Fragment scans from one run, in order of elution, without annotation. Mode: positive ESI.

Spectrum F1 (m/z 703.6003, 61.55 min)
686.7629 21
685.7375 100
684.7855 16
671.7507 9
667.7339 9
657.7482 4
647.5946 21
645.7278 8
643.7538 10
641.7455 4
629.4580 6
615.5789 5
587.6919 3
504.5216 4
392.4398 4
391.4247 6
390.3344 4
365.2954 37
364.2729 38
340.3882 10
339.3250 8
184.0469 80

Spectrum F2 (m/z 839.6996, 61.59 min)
822.7184 2
821.7998 38
792.6735 10
780.7041 15
779.6787 5
762.7135 5
726.6697 2
699.8755 3
698.7516 5
654.6669 24
470.5676 6
468.5641 12
184.0178 100

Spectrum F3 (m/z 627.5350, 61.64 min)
611.4862 3
610.6901 19
572.6706 3
554.6794 2
536.6046 2
396.3866 4
395.4438 3
344.3119 5
343.2766 7
342.3736 100
341.3925 97
326.3849 2
325.3079 2
288.2986 6
287.2973 10
270.2596 11
269.2534 15
264.3155 4
203.1943 4
189.1583 2

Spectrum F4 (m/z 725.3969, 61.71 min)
708.4048 56
707.3695 7
351.4048 100
350.7815 6
340.0114 26
333.3784 27

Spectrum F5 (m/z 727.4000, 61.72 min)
710.4457 100
709.5740 53
708.4290 17
690.9547 2
670.7664 3
669.8442 5
668.7590 4
653.6299 3
609.8944 4
596.8291 2
453.4698 4
369.3674 2
353.4218 79
352.3950 54
351.3964 97
342.0453 27
341.1003 10
340.0613 22
334.3994 22
333.4010 32
238.2513 3
223.1829 2

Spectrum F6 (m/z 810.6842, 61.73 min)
752.5975 6
628.5970 16
627.5907 2
606.5546 4
185.0771 7
184.0734 100
146.9819 14
124.9999 3

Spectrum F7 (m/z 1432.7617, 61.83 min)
1415.4009 93
1414.6075 37
1373.4052 44
1372.3400 73
1367.9628 29
1345.1765 34
1309.5605 31
1306.1776 37
1301.7216 100
1260.6653 33
1253.4188 33
1243.1613 34
1195.9955 33
1145.8208 31
1139.0890 38
988.9252 32
904.9133 38
898.9556 39
810.9174 49
735.4711 40
661.6410 40
626.7079 31

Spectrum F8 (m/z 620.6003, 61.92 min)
603.6105 12
602.6601 100
592.7555 3
588.7371 3
585.5880 4
584.7577 4
574.7070 3
564.4881 3
562.5575 4
561.4749 4
560.5840 4
364.3804 5
354.3627 3
296.2925 2
265.1845 2

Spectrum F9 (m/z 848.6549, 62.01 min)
831.8751 4
831.0701 9
830.2944 4
812.5630 2
805.6531 6
790.7880 3
789.6719 17
788.8147 4
761.5045 3
707.6864 100
665.7122 3
663.7060 9
661.8372 3
552.4493 7
184.0124 96

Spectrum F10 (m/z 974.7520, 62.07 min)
917.4667 4
811.0349 5
632.6309 8
512.9456 4
381.0618 4
309.2779 8
282.2805 7
266.9903 26
264.2688 100
252.2676 7
238.9472 4
184.0733 36
164.9061 4
106.9056 5
106.8599 4

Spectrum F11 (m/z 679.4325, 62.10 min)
661.6778 5
619.6475 6
605.3794 15
567.3618 7
567.2907 7
549.3095 8
511.2430 100
455.1814 16
366.3340 5
350.2649 4
217.7598 5
184.0721 14
176.1112 4
115.1469 3
106.9045 5
104.9617 4
103.8483 4

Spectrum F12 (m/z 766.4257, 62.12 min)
668.4713 2
625.5170 6
604.6042 3
588.6095 4
367.3573 2
282.2799 10
264.2690 100
252.2687 10
236.2375 7
185.0772 2
184.0735 42
164.0083 6
146.9822 3
133.0857 3
120.9661 3
95.0858 2

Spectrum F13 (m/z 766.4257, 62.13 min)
749.7601 26
748.9520 19
747.8909 9
723.6349 21
710.5953 4
709.6570 5
707.6566 15
668.6968 7
642.6812 8
641.7732 11
626.6394 4
625.6543 87
604.7264 22
588.7110 18
586.7104 100
579.6753 4
406.4581 6
389.4314 4
378.4120 5
264.3094 50
236.2973 4
184.1012 11

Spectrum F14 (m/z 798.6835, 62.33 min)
781.7347 8
780.7576 91
765.4879 4
763.7904 3
755.7251 19
740.6075 5
739.6312 100
738.8743 8
711.5323 4
700.7410 4
675.4575 4
657.6852 60
618.7346 12
615.6647 9
613.6226 6
591.7279 4
577.6796 2
525.5626 3
459.4356 14
358.1235 3
309.2445 22
184.0144 56

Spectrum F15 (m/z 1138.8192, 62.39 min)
1121.6414 9
1120.9451 100
1107.0930 13
1103.2122 16
1081.1599 10
1077.4224 13
1039.3246 9
977.0623 8
972.2334 10
925.0739 12
865.8302 8
831.9493 12
730.8824 10
709.6301 11
600.7315 8
577.5665 10
572.5485 13
556.4503 8
535.4199 11
516.6196 8
511.4738 23
272.3369 11

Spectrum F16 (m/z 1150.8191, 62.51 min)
1133.0908 100
1114.9922 16
1076.7505 24
1026.9241 18
933.0392 14
901.6049 15
894.7894 18
877.9541 16
866.9397 14
838.8495 14
826.8944 17
789.8556 14
704.6196 15
664.9553 21
663.4397 19
545.4791 20
525.5614 11
524.5259 12
515.1780 10
491.1702 11
411.6801 11
344.2826 12

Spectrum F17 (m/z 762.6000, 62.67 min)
745.7670 3
744.7937 8
743.8633 2
621.7143 3
577.6080 34
186.0912 3
184.9511 10
184.0576 100

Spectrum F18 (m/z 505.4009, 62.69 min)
496.8496 4
488.5398 12
487.5093 100
469.6809 12
449.5079 7
445.5099 5
431.5154 3
417.4208 5
379.4234 5
347.4244 4
295.3396 5
283.0651 4
281.1160 6
267.2849 3
253.2741 3
193.2299 6
165.2007 4
151.1018 9
137.1447 5
125.1221 3
123.0718 5
109.1141 5

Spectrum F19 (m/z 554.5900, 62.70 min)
538.5673 3
537.6271 100
536.6575 26
535.7146 11
519.5540 31
501.7252 9
309.2484 3
296.2893 3
283.2774 3
255.2840 6
219.1455 6
207.2658 2
201.0868 79
187.1037 2
173.0741 18
165.1844 2
145.0504 3
125.0851 2

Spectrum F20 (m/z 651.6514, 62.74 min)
635.7313 3
634.7040 100
633.6766 69
623.6867 3
619.6718 5
616.7867 7
615.7440 3
595.5067 3
593.6888 39
591.6751 4
588.8033 3
572.7689 2
564.6070 3
396.3526 2
341.4150 2

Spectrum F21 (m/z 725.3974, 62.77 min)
708.2240 76
706.8344 12
682.6812 2
681.7076 6
669.7152 10
666.7375 9
651.7030 2
627.7234 5
608.8000 5
601.7474 5
600.7684 3
594.8507 3
365.2836 5
364.3448 12
361.3759 3
351.3907 100
340.0357 22
333.3819 25

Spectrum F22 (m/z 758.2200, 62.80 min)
503.1084 12
475.0042 7
429.0898 31
416.0387 3
415.0374 61
367.3218 5
359.0293 64
355.0709 47
344.9774 11
341.0185 32
300.0630 4
299.0623 100
295.1036 5
285.0102 9
281.0518 57
239.0953 22
225.0433 26
223.0640 4
221.0847 35
184.0736 98
167.0558 14
149.0452 49

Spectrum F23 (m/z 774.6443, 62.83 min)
756.8843 8
755.9001 3
731.5797 6
633.6891 73
390.3221 3
184.8167 4
184.0334 100

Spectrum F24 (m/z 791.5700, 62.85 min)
773.7740 6
748.6920 5
732.1202 3
667.7574 9
650.6708 7
607.5319 3
606.6891 100
605.6888 12
186.0396 4
185.0545 9
184.0817 51

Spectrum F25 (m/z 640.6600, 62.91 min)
623.6400 5
622.7613 100
606.7404 3
604.8282 6
594.6963 5
580.6826 9
566.6603 10
552.6401 12
538.6483 11
524.6144 13
520.6724 4
510.6105 12
506.7182 4
496.5755 8
482.5702 4
468.5428 5
454.5061 7
440.5033 9
352.4221 12
340.4052 3
296.3474 16
284.3082 3

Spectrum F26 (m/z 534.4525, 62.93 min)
526.1644 3
517.4832 24
516.6049 100
515.8098 14
506.7305 8
504.6063 2
502.6597 8
498.6535 8
492.6696 5
490.4155 6
488.6670 6
478.6621 6
338.4122 14
336.3755 5
312.3887 3
294.3684 3
285.0587 4
268.2987 21
267.3253 3
264.3329 2
179.1868 2
137.1086 3

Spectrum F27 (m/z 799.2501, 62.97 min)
782.8610 22
781.8341 34
768.8165 4
757.6849 19
756.7690 9
753.8629 2
742.9224 10
741.7306 50
740.6464 30
739.7175 7
725.7860 5
713.6957 4
711.8134 6
675.6377 2
660.5975 3
659.7195 100
638.8665 3
617.7094 3
615.7145 5
547.1675 3
295.0605 3
184.0568 69

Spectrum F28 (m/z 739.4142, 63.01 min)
722.4941 47
721.8644 33
720.6276 7
704.3472 3
683.6841 5
680.7179 3
679.7350 3
622.7991 2
615.6610 2
614.7480 2
608.8320 16
379.4195 2
378.3987 3
370.4093 26
366.2833 2
365.3718 100
347.3845 32
339.9877 20

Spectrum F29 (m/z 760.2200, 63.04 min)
431.0880 7
429.0901 6
417.0356 13
416.0379 6
415.0373 10
361.0269 11
360.0297 7
359.0294 13
357.0683 8
355.0709 11
341.0185 6
301.0594 14
300.0631 10
299.0625 26
283.0489 7
282.0522 6
281.0518 14
239.0954 6
225.0433 7
221.0847 10
184.0737 100
149.0452 15

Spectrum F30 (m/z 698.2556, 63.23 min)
369.1224 18
359.0288 3
355.0706 11
313.1141 7
312.2983 3
311.2949 4
299.0622 53
295.1036 43
285.0099 3
281.0515 30
239.0952 67
227.0222 4
225.0432 89
221.0846 100
209.0116 3
207.0323 5
167.0557 20
149.0451 63
147.0660 2

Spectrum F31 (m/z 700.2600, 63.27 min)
301.0593 25
300.0625 16
299.0621 41
295.1030 6
283.0484 13
282.0520 10
281.0514 21
241.0918 18
240.0957 15
239.0950 50
227.0391 31
226.0433 26
225.0431 100
223.0810 26
222.0849 22
221.0845 84
207.0325 6
169.0522 6
167.0556 29
151.0418 15
150.0439 10
149.0451 84

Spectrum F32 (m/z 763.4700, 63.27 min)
640.6008 11
322.0151 3
186.0778 10
185.0772 24
184.0735 100
125.0002 2
123.1169 2
109.1014 2
95.0858 3

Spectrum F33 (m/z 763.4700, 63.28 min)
747.6749 34
746.9413 47
745.9231 18
732.8927 3
708.7584 3
704.8186 4
640.7119 73
623.6818 20
579.6705 22
578.9943 4
509.2165 3
507.3910 4
408.4642 100
407.4900 41
390.4591 54
378.2978 6
322.9998 8
322.0656 25
285.2137 3
186.0998 7
185.0419 22
184.0521 86

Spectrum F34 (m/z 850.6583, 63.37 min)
832.8696 13
831.9148 5
791.7439 66
790.7025 28
763.5688 7
709.7115 83
667.6407 7
246.1064 4
183.9939 100

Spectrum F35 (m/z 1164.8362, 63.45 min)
1150.2020 86
1148.0457 19
1147.1104 100
1133.0609 14
1129.2830 13
1121.1556 25
1115.1666 14
1105.1278 30
1039.9359 15
959.1239 20
887.0773 27
879.9625 32
869.7878 19
844.9374 17
810.7148 15
779.8676 16
691.7690 22
544.7379 22
469.3411 14
439.1219 15
423.7390 15
265.0917 14

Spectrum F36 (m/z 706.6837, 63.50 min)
689.8087 44
688.7704 93
687.9197 31
674.8105 10
671.8505 16
670.9929 7
659.6123 6
648.6599 100
646.7891 16
645.8438 6
630.7988 80
601.6703 13
580.5106 93
579.4133 82
565.6862 25
520.6271 7
454.4068 9
453.2487 8
409.4002 8
407.3717 7
185.0521 6
184.0129 91

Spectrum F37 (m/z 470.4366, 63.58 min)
470.5386 100
469.5898 10

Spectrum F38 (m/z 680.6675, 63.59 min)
663.7723 37
662.7681 100
661.8608 10
649.0177 3
645.9492 8
644.9019 8
624.6423 29
623.7044 3
622.6937 43
621.6276 3
620.5687 6
617.6088 4
606.5917 6
604.6882 21
603.5958 3
593.6968 16
592.7158 4
575.6961 8
568.4838 8
407.3199 5
383.4648 14
381.4192 5

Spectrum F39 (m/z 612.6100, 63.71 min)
595.6565 3
594.7811 10
366.4352 5
357.1252 15
356.1614 6
355.1303 9
264.3337 100

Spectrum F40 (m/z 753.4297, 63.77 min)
736.4858 35
735.8202 12
734.8943 4
697.6554 6
392.2661 2
379.3860 100
361.3905 33
339.9847 18

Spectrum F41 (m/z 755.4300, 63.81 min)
739.2776 3
738.3503 100
736.9852 16
699.7144 5
698.6924 8
696.6388 5
695.7352 10
614.7885 6
613.7439 2
381.4579 61
380.4594 50
379.4395 87
362.4331 16
361.4443 34
342.0571 14
341.0779 10
340.0370 14

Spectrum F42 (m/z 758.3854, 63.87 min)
741.6075 13
740.7863 52
739.8987 41
714.4366 5
699.6017 6
698.6757 16
697.8237 5
617.7670 6
503.1556 80
448.4090 11
429.1270 42
420.3635 73
415.1038 9
392.3941 22
367.3469 8
355.1524 12
341.0344 12
339.3569 9
299.0038 4
281.0435 83
265.0397 4
184.0334 100

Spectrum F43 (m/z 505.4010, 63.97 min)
497.0874 5
488.5191 13
487.5486 100
461.3037 5
449.5463 7
445.3012 6
435.4534 7
421.4772 5
417.3456 8
407.3831 6
393.4590 6
379.3407 7
365.4503 7
309.3812 6
281.1855 7
253.2333 5
193.1247 12
179.1042 5
165.1129 7
151.1228 13
137.1167 7
109.0507 8

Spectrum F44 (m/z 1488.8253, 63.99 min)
1470.4795 47
1469.3246 78
1463.0094 48
1446.3832 49
1429.2015 100
1404.1284 53
1392.0688 44
1376.1046 35
1338.3280 39
1329.0842 42
1266.4171 37
1181.9382 35
1165.4827 32
1163.1162 48
1082.2559 31
1012.9738 47
896.7957 31
888.8290 36
847.6149 34
838.9130 36
693.5457 33
653.8760 62

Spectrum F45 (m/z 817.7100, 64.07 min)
799.8035 39
186.0714 11
185.0592 30
184.0792 100

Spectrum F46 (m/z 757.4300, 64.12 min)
740.6149 40
739.8246 100
738.9258 26
725.8929 5
721.8002 7
715.8495 4
713.7975 12
711.7766 7
699.8254 12
698.6693 21
697.8196 24
696.7677 5
683.7738 7
669.9927 5
668.8206 6
640.7102 13
633.8253 4
615.7079 5
614.4065 5
342.1059 11
235.0893 4
184.1185 9

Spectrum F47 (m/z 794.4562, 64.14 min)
632.6318 3
616.6401 3
614.6254 2
368.3898 3
282.2791 10
264.2688 100
252.2686 10
184.0733 39
162.9557 2

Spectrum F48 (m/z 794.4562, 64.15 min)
776.9293 3
735.7378 5
670.6765 12
653.6952 15
632.7352 26
616.8420 15
614.7574 100
614.1104 6
602.7653 6
427.4536 3
264.2783 45
184.1234 4

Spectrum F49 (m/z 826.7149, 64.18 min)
810.5531 4
809.7762 7
808.9224 90
808.2186 7
797.9036 6
794.9546 3
783.7623 41
782.8945 7
770.6427 3
768.8954 10
768.2927 3
767.6793 93
766.7808 12
703.8651 3
686.5909 4
685.7505 100
685.1091 8
646.8623 9
643.7972 4
627.7339 3
184.8414 5
184.0418 49

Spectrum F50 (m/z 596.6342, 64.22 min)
579.6776 42
578.7452 100
577.7436 27
300.3474 23
296.3321 21
295.2974 9
272.3222 13
268.3219 10

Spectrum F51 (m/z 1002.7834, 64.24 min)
991.2565 4
985.8868 16
984.9429 100
984.1544 7
967.9954 8
967.0468 9
943.2817 16
942.5510 8
939.8033 6
929.0527 7
927.8422 5
927.1847 5
917.8567 26
852.6310 5
822.6993 6
814.8544 5
730.7649 6
678.7808 5
660.9037 26
629.7615 10
577.8893 5
549.7509 5

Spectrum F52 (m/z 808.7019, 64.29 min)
646.6511 5
630.6566 7
628.6399 4
625.5176 3
616.6398 2
382.4050 3
296.2954 6
282.2798 11
278.2849 52
266.2849 7
264.2692 100
252.2691 12
250.2533 3
184.0737 39
146.9822 3

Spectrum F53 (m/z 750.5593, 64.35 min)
733.7784 22
732.7306 100
732.0823 34
717.9297 8
715.7800 17
714.7836 8
707.6058 10
705.6898 12
694.7272 8
692.8677 10
690.7189 14
626.7433 75
609.6746 21
518.7025 8
392.4178 29
390.3116 91
387.3391 33
364.3008 89
361.3448 18
359.3444 9
185.0223 20
184.0315 67

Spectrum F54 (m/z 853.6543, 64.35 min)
794.5803 25
712.6317 10
670.5794 5
632.6328 3
614.6240 3
426.4021 5
425.3988 5
186.0777 3
185.0771 13
184.0734 100
162.9558 76
124.9999 3
95.0856 2

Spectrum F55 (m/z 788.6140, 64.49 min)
771.8689 13
770.8815 6
757.9019 3
729.8597 2
648.7322 3
604.6528 18
493.5418 6
185.0022 15
184.0504 100

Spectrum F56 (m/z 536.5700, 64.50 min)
520.2191 4
519.1660 100
517.8813 2
504.2917 3
503.1571 30
284.2950 2
281.0285 16

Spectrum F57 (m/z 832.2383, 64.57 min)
429.0894 5
418.9960 6
415.0372 23
400.9854 9
373.0807 2
359.0292 29
355.0705 100
344.9769 11
341.0184 13
326.9656 2
299.0622 51
295.1033 3
285.0100 27
281.0516 29
266.9992 3
239.0951 24
225.0432 20
221.0845 38
184.0735 23
167.0556 11
149.0451 35

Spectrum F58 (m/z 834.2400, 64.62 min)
417.0356 19
415.0366 17
361.0267 19
360.0292 16
359.0289 32
357.0678 65
356.0709 54
355.0703 100
341.0181 14
301.0591 27
300.0623 23
299.0620 65
287.0065 14
285.0099 38
283.0490 15
281.0515 39
239.0950 38
225.0432 30
221.0844 57
184.0735 47
167.0556 22
149.0450 62

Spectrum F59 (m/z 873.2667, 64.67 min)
857.7244 3
814.5773 4
813.5801 5
705.9399 2
700.5091 3
689.5850 4
548.7639 3
310.1550 2
258.7223 3
250.1571 2
246.0894 5
215.1705 2
185.0770 6
184.0734 100
177.1617 2
146.9823 7
106.9044 2
105.8599 2

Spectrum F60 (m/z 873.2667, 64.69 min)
855.9482 29
854.9631 82
841.0013 7
838.0408 11
836.9711 8
829.9169 7
817.8551 6
815.8698 8
814.8110 69
813.7388 100
812.9128 23
812.1021 5
809.1848 7
786.6217 9
785.6285 6
743.5406 5
688.8035 7
687.8568 9
645.8964 5
599.6591 15
504.3591 6
184.1028 18

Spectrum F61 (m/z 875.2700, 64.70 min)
857.9720 59
856.9669 57
839.9170 7
832.8329 37
831.7064 100
828.9186 7
816.8954 37
815.7676 93
815.0312 28
813.9626 9
752.9818 6
742.7888 11
734.7930 30
733.8181 67
690.8741 24
689.1976 6
672.0084 6
601.7236 7
550.6932 7
255.2404 9
227.2733 6
184.1355 33

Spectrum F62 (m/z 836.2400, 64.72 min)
776.5935 32
653.6075 20
652.6001 100
417.0359 15
361.0265 20
359.0619 18
358.0679 23
357.0679 69
356.0702 36
355.0707 34
301.0590 34
300.0627 20
299.0621 29
287.0077 15
283.0486 16
239.0952 21
225.0428 17
223.0811 20
221.0844 34
184.0735 80
149.0450 41
146.9820 22

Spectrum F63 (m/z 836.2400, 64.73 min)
819.0312 15
817.9241 6
777.7100 51
776.7435 100
748.6200 6
652.6783 6
651.6357 6
507.1722 8
506.2576 7
505.1516 12
431.1828 9
359.0906 20
358.0617 30
357.0848 68
356.0880 31
355.1015 34
283.0460 14
282.0038 9
281.0388 13
269.0097 6
266.9755 7
184.0235 5

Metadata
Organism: Homo sapiens
Acquired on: LTQ Orbitrap Velos
Run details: material: primary lung fibroblasts; time: 12 h; method: lipidomics LC-MS/MS, HSST3 column, positive mode; treatment: icMERS-CoV infection
Study: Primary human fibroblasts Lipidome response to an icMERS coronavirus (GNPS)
